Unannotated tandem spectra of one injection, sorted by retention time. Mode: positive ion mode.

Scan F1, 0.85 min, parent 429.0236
mz: 103.0134,132.9872,147.0031,236.9980
intensity: 90,543,61,999

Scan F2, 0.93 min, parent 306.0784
mz: 144.0477,174.0385,306.0800
intensity: 145,999,207

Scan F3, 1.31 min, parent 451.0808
mz: 120.9876,154.9694,161.0184,187.0318,197.0161,201.0109,215.0524,237.0345,259.0163,269.0934
intensity: 65,58,256,66,406,62,79,131,999,105

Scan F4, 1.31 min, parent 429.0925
mz: 118.9718,120.9874,147.0393,161.0185,175.0341,191.0292,229.1013,237.0004,237.0344
intensity: 59,43,111,518,77,94,46,52,999

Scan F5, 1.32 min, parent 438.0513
mz: 90.9482,106.9430,130.9794,131.9505,145.9660,148.9534,159.0101,161.9610,173.9975,176.0129,185.9983,194.0236,201.9928,202.9999,204.0084,217.9871,219.9678,220.0027,228.0446,245.9815,246.9900,247.9985,259.9975,286.0136,290.0447,319.9450,319.9825,321.9984
intensity: 577,169,298,261,174,197,322,175,307,343,217,461,170,385,189,162,280,999,266,370,180,252,437,205,367,200,547,461

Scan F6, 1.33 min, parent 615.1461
mz: 114.9702,129.0221,132.9807,140.1678,143.0021,147.0336,150.9912,187.0280,190.9860,191.0244,205.0390,208.9966,225.0238,231.0176,249.0276,267.0399,307.0333,347.0671,423.0789
intensity: 266,295,416,47,54,203,343,138,281,59,167,404,54,318,999,76,755,155,272

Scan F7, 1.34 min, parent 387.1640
mz: 81.0335,91.0546,119.0495,127.0396,147.0440,165.0545,175.0389,179.0704,189.0550,193.0493,203.0525,207.0658,207.0994,211.0585,212.9678,311.0056,313.1263,387.1625
intensity: 16,37,50,17,160,51,88,22,38,73,369,36,53,17,16,17,119,999

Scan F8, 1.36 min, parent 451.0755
mz: 98.9758,120.9876,154.9692,161.0184,187.0321,197.0159,197.0465,199.0279,201.0108,215.0532,217.0384,237.0346,241.0389,259.0166,259.0486,269.0953,277.0595
intensity: 95,59,90,233,67,424,108,62,73,93,67,124,111,999,153,77,146

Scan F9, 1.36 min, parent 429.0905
mz: 118.9720,120.9872,147.0392,161.0185,175.0341,191.0289,229.1018,237.0004,237.0344
intensity: 50,46,132,548,89,123,47,67,999

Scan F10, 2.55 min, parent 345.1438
mz: 163.0603,327.1315,345.1444
intensity: 421,110,999

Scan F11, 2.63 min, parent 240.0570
mz: 80.0501,85.0291,86.0019,87.0447,98.9756,108.0453,126.0552,130.1454,154.0493,158.9967,162.0553,179.0711,192.0364,194.0816,207.0643,210.0721,213.0416,222.0760,231.0519
intensity: 109,196,116,770,151,122,313,140,725,414,150,198,214,474,178,148,151,999,314

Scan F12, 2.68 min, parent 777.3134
mz: 195.1356,201.0369,371.1675,372.1719,373.1830,427.1215
intensity: 118,125,60,43,999,51

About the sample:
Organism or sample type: Stachytarpheta cayennensis
Acquired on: Q Exactive
Preparation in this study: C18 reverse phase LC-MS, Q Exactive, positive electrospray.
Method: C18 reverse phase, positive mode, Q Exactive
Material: plant
Extract: methanol-water (4:1)
Latitude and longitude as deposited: 21.63 N, 158.05 W
Study: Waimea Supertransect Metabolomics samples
